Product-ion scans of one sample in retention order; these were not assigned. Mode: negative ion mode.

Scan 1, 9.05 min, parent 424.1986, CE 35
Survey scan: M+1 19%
strong (>30%): 61.9878 339.1987
medium (5-30%): 52.0223 73.0736 83.9834 134.9220 164.8498 166.9534 186.9649 257.2947 324.2392

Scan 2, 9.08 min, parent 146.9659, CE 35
strong (>30%): 61.9879 102.9314
medium (5-30%): 100.9329 101.9235 102.9371 146.9648
weak (<5%): 78.0251 84.0442 100.9254 116.1590 120.1154 134.9990 142.8158

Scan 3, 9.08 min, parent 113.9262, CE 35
strong (>30%): 97.9308 113.9256
medium (5-30%): 55.9912 62.0339

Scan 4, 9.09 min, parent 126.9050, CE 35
strong (>30%): 126.9043
medium (5-30%): 50.3111 50.3225 67.2701 90.7383 91.2913 108.7581 111.0200

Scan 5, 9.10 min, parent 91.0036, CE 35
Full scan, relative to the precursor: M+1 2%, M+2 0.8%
strong (>30%): 50.5320 55.2930 62.7889 64.4802 65.3401 77.9699 79.3311 81.1705 86.2366 87.4083

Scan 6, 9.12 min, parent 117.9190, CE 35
strong (>30%): 100.9254
medium (5-30%): 99.9252 101.9237 117.9184
weak (<5%): 57.0677 97.9623 105.0572 111.8975

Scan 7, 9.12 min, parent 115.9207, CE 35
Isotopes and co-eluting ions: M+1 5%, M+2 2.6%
strong (>30%): 99.9252 115.9200
weak (<5%): 83.9302

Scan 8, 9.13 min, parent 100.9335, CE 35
strong (>30%): 67.0280 72.7526 74.6363 94.3165 100.9329

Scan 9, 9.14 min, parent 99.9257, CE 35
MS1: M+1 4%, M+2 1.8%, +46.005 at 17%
strong (>30%): 99.9252
medium (5-30%): 58.0659 64.0501 87.0762

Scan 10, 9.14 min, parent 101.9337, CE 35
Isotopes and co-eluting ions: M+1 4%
strong (>30%): 53.9874

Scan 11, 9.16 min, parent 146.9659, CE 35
strong (>30%): 61.9879 102.9314
medium (5-30%): 102.9373 146.9652
weak (<5%): 63.9048 93.9762

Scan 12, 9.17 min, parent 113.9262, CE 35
strong (>30%): 97.9308 113.9256
medium (5-30%): 65.2161 65.9036 82.1630 85.3140 92.4147

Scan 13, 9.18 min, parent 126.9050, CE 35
strong (>30%): 126.9043
medium (5-30%): 52.3181 79.3326 82.2731 83.2299 85.1873 101.4663 116.8778

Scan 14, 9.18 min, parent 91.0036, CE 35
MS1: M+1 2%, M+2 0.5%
strong (>30%): 58.9455 59.3506 60.0972 61.2229 66.4747 68.6230 68.8475 70.5461 72.5549 77.8090 88.1515

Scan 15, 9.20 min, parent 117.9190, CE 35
strong (>30%): 99.9252 100.9254
medium (5-30%): 101.9236 117.9183
weak (<5%): 57.0619

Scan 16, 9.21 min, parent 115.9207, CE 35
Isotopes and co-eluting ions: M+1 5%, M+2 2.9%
strong (>30%): 99.9252 115.9200
weak (<5%): 83.9303

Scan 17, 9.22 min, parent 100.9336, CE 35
strong (>30%): 52.0001 54.7686 76.1734 100.9329

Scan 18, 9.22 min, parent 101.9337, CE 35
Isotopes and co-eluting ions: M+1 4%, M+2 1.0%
strong (>30%): 54.5054 72.5175 78.2296 80.0845 99.6589

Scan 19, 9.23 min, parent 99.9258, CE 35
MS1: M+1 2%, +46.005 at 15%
strong (>30%): 99.9251
medium (5-30%): 54.3657 66.6261 67.2582 69.4674 83.7730 90.8208

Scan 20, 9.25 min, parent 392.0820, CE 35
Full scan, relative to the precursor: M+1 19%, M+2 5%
strong (>30%): 61.9879 256.2352 277.1798 329.0842
medium (5-30%): 54.0435 65.9570 73.9010 87.0080 148.0518 152.9948 157.8323 181.9532 192.0339 213.1734 228.1131 238.1845 255.2318 258.0837 300.0896 305.7232 351.7737 370.2609

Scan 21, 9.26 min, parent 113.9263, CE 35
strong (>30%): 97.9308 113.9256
medium (5-30%): 56.0336 80.9683

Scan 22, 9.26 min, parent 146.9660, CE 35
strong (>30%): 61.9879 102.9314
medium (5-30%): 100.9329 102.9372 146.9647
weak (<5%): 64.9616 80.8816 100.9249 115.0281

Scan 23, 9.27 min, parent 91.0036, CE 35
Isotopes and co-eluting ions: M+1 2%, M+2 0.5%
strong (>30%): 59.9390 60.3912 64.5993 65.1864 68.7273 77.3159

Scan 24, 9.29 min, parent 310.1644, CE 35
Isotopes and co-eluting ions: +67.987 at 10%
strong (>30%): 242.1752 264.1571
medium (5-30%): 181.1590 225.1487 244.1309
weak (<5%): 196.1699 197.1542 198.1854 224.1647 236.1618 243.1589 246.1468

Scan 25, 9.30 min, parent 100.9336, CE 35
strong (>30%): 65.0933 67.0332 68.0417 94.0231 100.9329

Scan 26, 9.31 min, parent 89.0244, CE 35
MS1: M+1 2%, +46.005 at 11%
strong (>30%): 89.0239
medium (5-30%): 87.4410

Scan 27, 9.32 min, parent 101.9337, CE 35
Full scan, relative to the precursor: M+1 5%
strong (>30%): 55.1476 62.7578 64.0122 64.0676 65.1305 69.4134 74.4597

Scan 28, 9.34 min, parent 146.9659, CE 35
strong (>30%): 61.9879 102.9314
medium (5-30%): 100.9331 102.9371
weak (<5%): 77.0442 83.0116 92.9355

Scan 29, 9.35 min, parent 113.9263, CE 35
strong (>30%): 97.9308 113.9257
medium (5-30%): 57.9114 101.0536

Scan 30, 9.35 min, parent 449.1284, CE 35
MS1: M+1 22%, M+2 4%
strong (>30%): 96.9596 96.9690 114.9335 116.9279 281.2475 291.1589
medium (5-30%): 78.9586 97.9307 98.9387 99.9253 100.9332 110.9846 167.0103 208.9900 227.0007 331.1911 395.1166 413.1032 431.1133 449.1241
weak (<5%): 101.9348 112.0718 123.9689 135.0166 135.8884 199.9347 253.0182 403.2099

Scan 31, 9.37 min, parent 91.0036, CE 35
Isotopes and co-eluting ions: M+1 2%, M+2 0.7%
strong (>30%): 53.1583 59.1422 65.1485 77.1603

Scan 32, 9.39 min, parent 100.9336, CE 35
strong (>30%): 54.9838 83.9302 96.0835 99.0000 100.9331

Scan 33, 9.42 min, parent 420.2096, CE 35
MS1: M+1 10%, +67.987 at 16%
strong (>30%): 374.2434
medium (5-30%): 230.0872 272.2093 316.1987 334.2092 356.1911
weak (<5%): 176.1152 189.1280 190.1310 229.0837 338.1807 352.2199 354.1744 355.1879 374.1996 420.2072

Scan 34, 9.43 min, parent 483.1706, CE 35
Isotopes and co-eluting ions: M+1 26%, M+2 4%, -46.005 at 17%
strong (>30%): 100.9331 130.9435
medium (5-30%): 255.2319
weak (<5%): 98.9386 99.9253 115.9201 116.9279 152.9952

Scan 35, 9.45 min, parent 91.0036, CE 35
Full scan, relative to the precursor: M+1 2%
strong (>30%): 54.7701 56.3012 84.1311

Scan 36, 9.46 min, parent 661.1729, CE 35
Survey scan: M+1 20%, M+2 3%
strong (>30%): 571.1732
medium (5-30%): 512.1600 527.1841 570.1703
weak (<5%): 499.1526 511.1555 526.1780 571.2153 585.1563 603.1636

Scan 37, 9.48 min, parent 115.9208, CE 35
strong (>30%): 99.9252 115.9200
weak (<5%): 83.9303

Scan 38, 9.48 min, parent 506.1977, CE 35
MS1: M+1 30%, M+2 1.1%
strong (>30%): 100.9331 130.9435
weak (<5%): 115.9202 309.2790

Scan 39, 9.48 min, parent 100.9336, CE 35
strong (>30%): 51.1703 51.4833 63.4596 79.3435 84.6802 94.5635 100.9331

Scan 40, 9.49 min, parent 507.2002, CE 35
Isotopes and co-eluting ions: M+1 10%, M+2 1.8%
strong (>30%): 100.9329 101.9332 130.9436
medium (5-30%): 131.9434
weak (<5%): 115.9201 279.2320 310.2825

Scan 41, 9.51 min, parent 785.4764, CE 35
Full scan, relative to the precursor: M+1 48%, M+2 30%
strong (>30%): 410.2199
medium (5-30%): 374.2437
weak (<5%): 78.9585 152.9950 225.8817 266.8630 310.1642 474.8808

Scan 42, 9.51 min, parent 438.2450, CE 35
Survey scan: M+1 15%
strong (>30%): 61.9879
weak (<5%): 59.0125 62.9848 120.0117 152.9949 191.0677 231.8167 238.8369

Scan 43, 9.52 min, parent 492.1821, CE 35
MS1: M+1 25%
strong (>30%): 116.9276
weak (<5%): 99.9253

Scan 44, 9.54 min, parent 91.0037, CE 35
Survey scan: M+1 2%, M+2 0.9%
strong (>30%): 52.6295 60.0389 69.4611 76.5251

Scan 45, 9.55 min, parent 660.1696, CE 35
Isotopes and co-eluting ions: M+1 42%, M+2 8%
strong (>30%): 570.1702
medium (5-30%): 511.1571 526.1799
weak (<5%): 100.9327 510.1508 525.1737 602.1597

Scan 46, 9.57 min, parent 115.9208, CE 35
strong (>30%): 99.9252 115.9201
weak (<5%): 83.9303

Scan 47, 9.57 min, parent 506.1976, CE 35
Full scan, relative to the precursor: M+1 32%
strong (>30%): 100.9331 130.9435
medium (5-30%): 309.2789
weak (<5%): 115.9201

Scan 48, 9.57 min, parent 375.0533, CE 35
strong (>30%): 329.0457
medium (5-30%): 94.9965 96.9921 105.0172 133.0119 152.9837 155.0138 175.0200 211.0055 231.0116 232.1080 233.1116 290.1844 309.0395 311.0353
weak (<5%): 107.0128 115.0014 131.0163 135.0075 163.0044 190.9992 239.2368 251.0179 289.1778 291.1895 317.1683

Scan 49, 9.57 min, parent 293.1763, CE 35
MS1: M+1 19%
strong (>30%): 220.1466 221.1538 236.1046
medium (5-30%): 192.1149 293.1753
weak (<5%): 177.0914 205.1227 218.0944

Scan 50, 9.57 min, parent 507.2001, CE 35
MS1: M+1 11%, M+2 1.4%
strong (>30%): 100.9329 101.9332 130.9435
medium (5-30%): 131.9434
weak (<5%): 115.9201 279.2319 309.2789 310.2823

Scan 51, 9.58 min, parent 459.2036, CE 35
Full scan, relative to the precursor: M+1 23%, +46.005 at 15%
strong (>30%): 84.0087 255.2315 270.2149 311.1670 391.2227
medium (5-30%): 94.0338 100.8835 100.9329 125.0963 143.8968 151.0154 152.9951 156.1312 165.0554 197.1179 226.1571 269.2110 277.1785 301.0034 374.2439 413.2087

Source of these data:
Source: Homo sapiens
Instrument: Thermo Fusion Tribrid Orbitrap
Preparation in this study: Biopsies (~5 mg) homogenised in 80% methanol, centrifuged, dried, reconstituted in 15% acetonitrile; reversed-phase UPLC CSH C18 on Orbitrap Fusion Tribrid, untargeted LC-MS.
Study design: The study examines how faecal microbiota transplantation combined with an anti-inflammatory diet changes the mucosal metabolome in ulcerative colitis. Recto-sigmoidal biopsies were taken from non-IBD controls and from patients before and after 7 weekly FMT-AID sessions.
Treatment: after FMT-AID
Material: colon biopsy
Clinical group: ulcerative colitis
This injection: sample source: Biopsy
Project: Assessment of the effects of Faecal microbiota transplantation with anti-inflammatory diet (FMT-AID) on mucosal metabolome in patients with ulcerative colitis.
